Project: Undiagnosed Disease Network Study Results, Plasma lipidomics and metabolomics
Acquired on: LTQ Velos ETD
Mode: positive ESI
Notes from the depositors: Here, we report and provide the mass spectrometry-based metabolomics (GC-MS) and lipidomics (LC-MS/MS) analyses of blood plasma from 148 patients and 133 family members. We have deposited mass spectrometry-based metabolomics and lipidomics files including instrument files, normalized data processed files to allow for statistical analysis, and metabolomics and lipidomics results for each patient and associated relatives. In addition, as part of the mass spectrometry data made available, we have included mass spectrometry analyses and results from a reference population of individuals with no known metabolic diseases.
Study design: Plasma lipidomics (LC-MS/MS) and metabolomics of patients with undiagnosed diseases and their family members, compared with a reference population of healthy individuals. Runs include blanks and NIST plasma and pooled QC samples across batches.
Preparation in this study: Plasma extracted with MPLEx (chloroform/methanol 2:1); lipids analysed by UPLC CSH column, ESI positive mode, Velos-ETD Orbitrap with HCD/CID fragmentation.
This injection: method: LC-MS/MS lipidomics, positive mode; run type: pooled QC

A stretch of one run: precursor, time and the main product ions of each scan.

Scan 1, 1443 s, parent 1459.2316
**s (above 40% of base peak)** 1426.9447,1425.3385,1411.1783,1337.2400,1323.0439,1249.2095,1235.2133
**m (10-40%)** 1427.7365,1410.3052,1409.1604,1371.9482,1370.8716,1349.1226,1323.8693,1297.6912,1262.8643,1261.2847,1206.1880,1175.8751,1164.2279,1129.7178,1039.9911,1014.9259,986.1808,983.9861,891.2960,783.8112,652.3639
**w (below 10%)** 1386.3672,1352.7351,1160.2015,1072.0342,967.8380,837.8947,802.8674,609.1685

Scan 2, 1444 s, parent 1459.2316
**s (above 40% of base peak)** 1424.2218,1410.1549,1352.0974,1336.1976,1322.1129
**m (10-40%)** 1442.1951,1425.9686,1423.4532,1409.2875,1351.3058,1335.4769,1321.1678,1248.1470,1234.0203
**w (below 10%)** 1441.3663,1411.0612,1370.8044,1334.5406,1262.3307,1247.2979,1233.0222,1160.1322

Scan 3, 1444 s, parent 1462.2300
**s (above 40% of base peak)** 1427.2255,1413.2971,1402.2235,1374.2496,1339.3778,1325.3051,1236.1094
**m (10-40%)** 1446.1398,1445.2970,1444.4895,1443.8497,1429.1627,1404.3230,1373.0583,1355.2897,1338.3744,1324.2863,1323.0920,1302.1559,1264.1685,1251.2770,1237.1061,1163.1445,1162.2601,1161.3201,1124.0621,1120.5253,1075.0403,986.0858,837.9429
**w (below 10%)** 1433.4995,1359.7832,1144.1865,1101.1089,1027.3584,713.7081

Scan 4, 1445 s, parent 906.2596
**s (above 40% of base peak)** 359.0288,355.0704,341.0180,281.0514,221.0846,149.0450
**m (10-40%)** 429.0886,415.0370,400.9852,299.0620,285.0099,266.9990,239.0952,225.0433,147.0658
**w (below 10%)** 489.0547,475.0039,418.9952,344.9769,326.9662,324.9853,295.1033,207.0325,184.0735,167.0554

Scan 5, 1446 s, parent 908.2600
**s (above 40% of base peak)** 359.0289,357.0683,356.0714,355.0706,341.0181,299.0622,281.0514,225.0433,221.0846,149.0451
**m (10-40%)** 431.0871,430.0904,429.0891,417.0356,416.0373,415.0368,402.9830,400.9841,361.0269,360.0294,343.0161,342.0186,301.0595,300.0624,286.0104,285.0099,283.0485,282.0520,266.9991,239.0952,226.0432,223.0812,222.0851,207.0327,167.0555,147.0659

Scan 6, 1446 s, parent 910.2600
**s (above 40% of base peak)** 361.0269,359.0309,357.0680,356.0710,355.0703,343.0160,342.0183,341.0178,281.0516,225.0431,223.0810,221.0846,149.0450
**m (10-40%)** 432.0878,431.0867,430.0901,417.0355,402.9836,362.0269,360.0291,358.0679,344.0157,301.0594,300.0618,299.0620,287.0074,286.0101,285.0098,283.0490,282.0518,239.0950,227.0394,226.0435,222.0847,151.0417,150.0438

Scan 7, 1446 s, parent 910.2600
**s (above 40% of base peak)** 432.1144,431.1246,430.1744,429.1480,357.0954
**m (10-40%)** 893.2320,433.1021,359.0803,358.1170,356.1249,355.1180,343.0415,341.0444
**w (below 10%)** 892.2236,507.1533,506.2503,505.1952,504.1667,361.1075,344.0362,342.0656,283.0753,282.0718,281.0798,269.0682,267.0187

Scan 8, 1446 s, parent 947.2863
**s (above 40% of base peak)** 928.8088,888.7794,887.8319,864.7142
**m (10-40%)** 944.7519,938.3004,931.7061,930.0340,916.7661,911.8516,910.9617,908.9252,907.8817,902.7056,894.9405,886.8074,877.0280,875.9305,860.0109,827.8008,826.8566,817.6835,815.8961,788.7000,764.7726,758.0331,735.6025,690.6547,675.9208,662.7053,645.9833,607.4215,580.3608,575.1869,477.4923,269.2396

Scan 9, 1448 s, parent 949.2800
**s (above 40% of base peak)** 863.9115,838.0190
**m (10-40%)** 934.9354,930.8041,909.7063,907.8790,905.8926,889.2440,865.9426,817.9676,778.7189,706.4992,652.5818,620.4404,538.4177
**w (below 10%)** 936.7452,933.3319,931.7428,913.8633,903.6519,899.6961,892.4144,890.7660,876.8652,864.8348,843.2389,839.7232,833.5123,805.8549,773.7589,709.1241,657.7637,618.6676

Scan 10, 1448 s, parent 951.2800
**s (above 40% of base peak)** 940.4723,934.9688,933.8845,923.2734,910.7975,891.2153,866.8607,865.9201,863.9899,862.9021,837.7414,548.5879
**m (10-40%)** 946.8455,933.0256,930.4661,917.8589,916.6883,911.7972,906.8339,892.4780,875.3821,827.6592,819.7086,768.7821,755.7181,747.6394,729.0172,635.5982,629.4409,595.0967,541.2847,535.0659,476.2565,412.8923,369.2811,352.3497

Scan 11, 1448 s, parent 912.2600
**s (above 40% of base peak)** 433.1624,432.1629,431.1705,357.1545
**m (10-40%)** 895.3068,894.3062,435.2187,434.1427,430.1957,429.1602,360.1299,359.1153,358.1313,356.1320,355.1575,345.0865,344.0673,343.0642,283.0806
**w (below 10%)** 893.4857,657.2957,508.2576,507.1808,506.2145,505.2255,361.0820,342.0609,341.0831,287.0596,285.0707,284.1298,282.0692,281.1259,269.1024,267.0112,223.1123

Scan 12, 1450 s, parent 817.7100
**s (above 40% of base peak)** 184.0507
**m (10-40%)** 799.8495,185.0546
**w (below 10%)** 798.9499,186.0715

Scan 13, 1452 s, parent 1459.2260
**s (above 40% of base peak)** 1411.1874,1323.1956
**m (10-40%)** 1443.3726,1427.4757,1425.5409,1353.3363,1338.6587,1337.3838,1336.7111,1262.2183,1249.3029,1235.3085
**w (below 10%)** 1442.2203,1441.0370,1428.2278,1413.4974,1372.4730,1324.0193,1277.2714,1263.1556,1251.1182,1246.9265,1175.1765,1160.0131,1101.2472,924.8669,839.9260

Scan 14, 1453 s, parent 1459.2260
**s (above 40% of base peak)** 1410.2186,1336.2515,1322.1804
**m (10-40%)** 1426.1962,1424.1920,1409.3455,1352.1360,1335.3433,1321.3883,1248.2251,1234.1660
**w (below 10%)** 1442.2581,1441.5573,1425.4154,1351.1785,1262.2639,1247.1925,1233.1357,1174.2272,1160.1572

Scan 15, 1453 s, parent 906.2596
**s (above 40% of base peak)** 359.0292,355.0708,341.0185,281.0516,221.0848,149.0452
**m (10-40%)** 429.0895,415.0373,400.9857,299.0623,285.0100,266.9998,239.0953,225.0434,147.0659
**w (below 10%)** 489.0526,475.0028,418.9969,344.9771,326.9665,295.1040,209.0128,207.0328,184.0739,167.0557

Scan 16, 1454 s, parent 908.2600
**s (above 40% of base peak)** 361.0271,359.0294,357.0688,356.0715,355.0707,343.0169,341.0186,299.0623,281.0511,225.0437,221.0848,149.0453
**m (10-40%)** 431.0877,430.0923,429.0894,417.0371,416.0369,415.0353,402.9847,400.9860,360.0300,342.0188,301.0596,300.0614,286.0108,285.0102,283.0480,282.0509,267.0005,239.0952,227.0402,223.0806,222.0852,207.0333,147.0662
**w (below 10%)** 150.0438

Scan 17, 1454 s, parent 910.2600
**s (above 40% of base peak)** 431.1383,357.1063
**m (10-40%)** 893.2128,433.0980,432.1376,430.1472,429.1467,359.0912,358.1883,356.1043,355.1443,343.0739
**w (below 10%)** 891.9418,507.2234,506.1317,505.2099,504.2411,344.1395,342.0895,341.1467,284.0856,283.0298,282.1795,281.0851,268.9855

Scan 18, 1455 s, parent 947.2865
**s (above 40% of base peak)** 815.8678
**w (below 10%)** 929.8635,928.9336,928.2309,926.9147,921.0800,919.8874,918.6934,917.8469,903.6898,900.6873,838.5197,837.8632,829.8885,823.7811,817.0262,708.6668,673.7634,463.3585,311.3063

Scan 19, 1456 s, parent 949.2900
**s (above 40% of base peak)** 930.9655,913.6060,910.6391,837.7029
**m (10-40%)** 940.1808,936.0382,935.2625,932.9268,931.9800,922.9365,921.8960,919.8290,918.2735,916.6717,914.9025,897.8416,890.7431,883.7305,866.8364,864.9815,863.7900,841.7909,839.3092,817.8530,804.6193,785.5822,757.8417,710.5635,296.2842
**w (below 10%)** 889.0651,869.9368,761.7951,699.5231,637.6948,617.4984,349.3047

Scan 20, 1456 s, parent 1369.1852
**s (above 40% of base peak)** 1337.0112
**m (10-40%)** 1353.1472,1249.1504
**w (below 10%)** 1352.3588

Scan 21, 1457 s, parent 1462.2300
**s (above 40% of base peak)** 1413.3669,1339.2960,1325.1879,1237.1725
**m (10-40%)** 1445.0582,1444.2886,1429.1608,1427.3114,1426.2719,1412.3038,1338.3176,1324.2100,1265.1748,1251.2090,1250.0802,1163.0958
**w (below 10%)** 1414.5083,1410.3381,1393.6311,1355.1860,1354.3823,1337.3774,1306.2057,1262.4780,1249.1658,1236.0199,1234.4440,1161.9219,1148.9692,1088.2792,1074.3136,1058.8359,1041.1960,1029.1243,955.2107,944.6223

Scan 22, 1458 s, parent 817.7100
**s (above 40% of base peak)** 184.0582
**m (10-40%)** 799.7776,185.0529
**w (below 10%)** 186.0595

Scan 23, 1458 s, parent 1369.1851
**s (above 40% of base peak)** 1336.1782
**m (10-40%)** 1352.0363,1248.2220
**w (below 10%)** 1336.9468,1334.9077,1247.4232

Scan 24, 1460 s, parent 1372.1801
**s (above 40% of base peak)** 1339.2045
**m (10-40%)** 1355.1318,1338.5463,1251.1422
**w (below 10%)** 1339.9351,1265.1240

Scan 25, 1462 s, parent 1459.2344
**s (above 40% of base peak)** 1425.1152,1411.0574,1353.3252,1337.1992,1323.2671,1322.6201,1249.0229
**m (10-40%)** 1443.3042,1442.1210,1426.8993,1336.0095,1247.8979,1235.0299,1175.1293,1147.1157
**w (below 10%)** 1425.8116,1371.2357,1339.2440,1321.2709,1284.1749,1240.9955,1236.1361,1233.1711,1174.3707,1161.1194,1158.9551,1146.1040,1115.0654,1113.1371,1030.9154,1025.9980,952.0576,907.2211,782.0551

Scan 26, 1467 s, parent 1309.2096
**s (above 40% of base peak)** 1277.1636
**m (10-40%)** 1293.1433,1189.2085
**w (below 10%)** 1188.2391,1101.1724

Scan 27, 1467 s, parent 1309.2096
**s (above 40% of base peak)** 1276.1628
**m (10-40%)** 1292.1106,1188.2472
**w (below 10%)** 1187.4186,1114.1879,1100.1796

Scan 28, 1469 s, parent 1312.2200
**s (above 40% of base peak)** 1279.2173
**m (10-40%)** 1295.2911,1278.6018,1191.1635
**w (below 10%)** 1294.5726,1190.1514,1189.2295,1117.1764,1103.0962

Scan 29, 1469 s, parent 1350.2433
**s (above 40% of base peak)** 1333.8739,1314.9418,1314.0176,1312.7834,1292.0977,1291.4174,1266.2810,1263.5299,1261.0531,1181.5516,1175.1924,1157.4011,1001.9492,956.2520,886.3653
**m (10-40%)** 1325.7279,1322.2496,1307.2654,1269.9740,1253.8137,1235.6622,1189.0078,1179.8037,1106.7501,1101.7882,1100.5514,1085.2362,1073.9442,867.7487,842.8821,839.7042,767.7087,645.7009,628.7346,572.2825,347.1766

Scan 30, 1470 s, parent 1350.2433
**s (above 40% of base peak)** 1313.7595,1299.3839,1261.8552,1188.2050,1057.6403,1013.7213,782.0107,738.5483
**m (10-40%)** 1347.6440,1339.5991,1331.9656,1322.8124,1315.4850,1311.9150,1301.8063,1300.9723,1291.9819,1290.1426,1267.1635,1229.9692,1098.9777,1074.9633,1003.9621,1002.0664,972.2070,960.1642,916.1254,880.8143,878.8135,873.3804,866.8641,837.9734,793.6938,691.8142,671.1157,472.8533

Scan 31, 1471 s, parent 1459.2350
**s (above 40% of base peak)** 1425.0430,1411.3271,1337.1244,1323.1021
**m (10-40%)** 1427.3458,1425.6536,1410.7200,1353.1876,1336.0948,1322.2341,1263.4043,1249.1531,1248.2805,1235.0597,1160.9877,1085.9419,833.5110
**w (below 10%)** 1443.3618,1442.3062,1441.4010,1428.0402,1423.3691,1395.0183,1371.9700,1352.1305,1339.3574,1328.1299,1260.9448,1234.0555,1175.0542,1147.0317,1134.1096,1100.3428,1027.2140,738.4475,401.3377

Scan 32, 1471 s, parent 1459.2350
**s (above 40% of base peak)** 1335.9905
**m (10-40%)** 1424.0780,1410.0254,1351.9919,1322.1678,1248.0834
**w (below 10%)** 1442.2700,1441.4751,1426.1727,1425.1433,1350.4850,1321.3407,1261.9854,1247.1700,1234.1252,1233.1143

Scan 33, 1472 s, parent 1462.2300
**s (above 40% of base peak)** 1427.2451,1412.7217,1339.3467,1325.3351,1237.1049
**m (10-40%)** 1444.8986,1429.2573,1425.8112,1413.4836,1410.3090,1402.3959,1338.7390,1338.0870,1332.3787,1324.4420,1251.2181,1250.3190,1236.1586,1235.2511,1234.3903,1163.1329,1149.1958,1022.1777
**w (below 10%)** 1405.9895,1395.0823,1391.7186,1374.0670,1355.1649,1322.1495,1232.4741,1210.3091,1162.3824,1154.1329,1093.8058,851.9712,683.1785

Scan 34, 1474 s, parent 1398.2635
**s (above 40% of base peak)** 1292.1626,1276.1786
**m (10-40%)** 1350.0333,1291.4165,1275.3258,1262.2607,1188.1277,1174.0953
**w (below 10%)** 1382.2281,1366.1322,1364.1932,1311.0984,1290.5928,1261.5903,1202.2399,1187.2448,1173.0743,1114.2290,1100.0560

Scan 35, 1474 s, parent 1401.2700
**s (above 40% of base peak)** 1278.2408
**m (10-40%)** 1366.1469,1352.2631,1294.2522,1293.6105,1277.4131,1264.2096,1190.1556
**w (below 10%)** 1384.3137,1383.4027,1368.3448,1351.3196,1292.4133,1276.3424,1263.1741,1204.2762,1189.2126,1188.3708,1176.2107,1175.1560,1116.2203,1102.1610,1088.0664

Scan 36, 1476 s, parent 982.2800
**s (above 40% of base peak)** 359.0291,355.0706,341.0182,299.0623,281.0515,225.0434,221.0848,149.0451
**m (10-40%)** 431.0882,429.0892,417.0358,416.0378,415.0369,400.9848,361.0270,360.0295,357.0683,356.0712,344.9766,343.0166,342.0188,301.0595,300.0626,286.0107,285.0101,283.0486,282.0519,266.9998,239.0951,227.0397,226.0437,223.0804,222.0850,207.0327,167.0558,147.0657

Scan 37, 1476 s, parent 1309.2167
**s (above 40% of base peak)** 1293.3337,1277.2297,1189.1592
**m (10-40%)** 1292.6139,1276.5271
**w (below 10%)** 1203.3374,1188.2869,1115.2169,1101.1929

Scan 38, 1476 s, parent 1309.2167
**s (above 40% of base peak)** 1292.1940,1276.1019,1188.0288
**w (below 10%)** 1291.0969,1202.1129,1114.1616,1100.0144

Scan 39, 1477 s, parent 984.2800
**s (above 40% of base peak)** 506.0989,505.0944,431.1194,430.1110,429.0910,357.0795,281.0321
**m (10-40%)** 967.2637,507.0765,504.1031,503.1354,433.0804,432.0724,359.0491,358.0493,356.0492,355.0507,343.0521,342.0775,340.9937,300.9586,299.0756,282.9847,282.0030
**w (below 10%)** 966.0346,502.4343,361.0114,360.1031,344.0833,326.9482,299.9967,284.9549,283.9576,266.9630,223.1207,221.1636

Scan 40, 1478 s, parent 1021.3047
**s (above 40% of base peak)** 1014.3940,1010.3181,1007.6749,1004.1359,1003.4744,986.9360,985.7661,983.0948,963.9894,939.9703,890.7313,885.6337,836.3689,663.6474,659.7896,647.5545,283.1908
**m (10-40%)** 1017.7112,1008.7959,997.5637,996.7582,991.7283,935.8870,889.9666,874.6330,851.7505,843.6387,820.8110,807.5459,754.3892,741.5526,571.2046,562.5444,536.5416,487.1557,478.7048
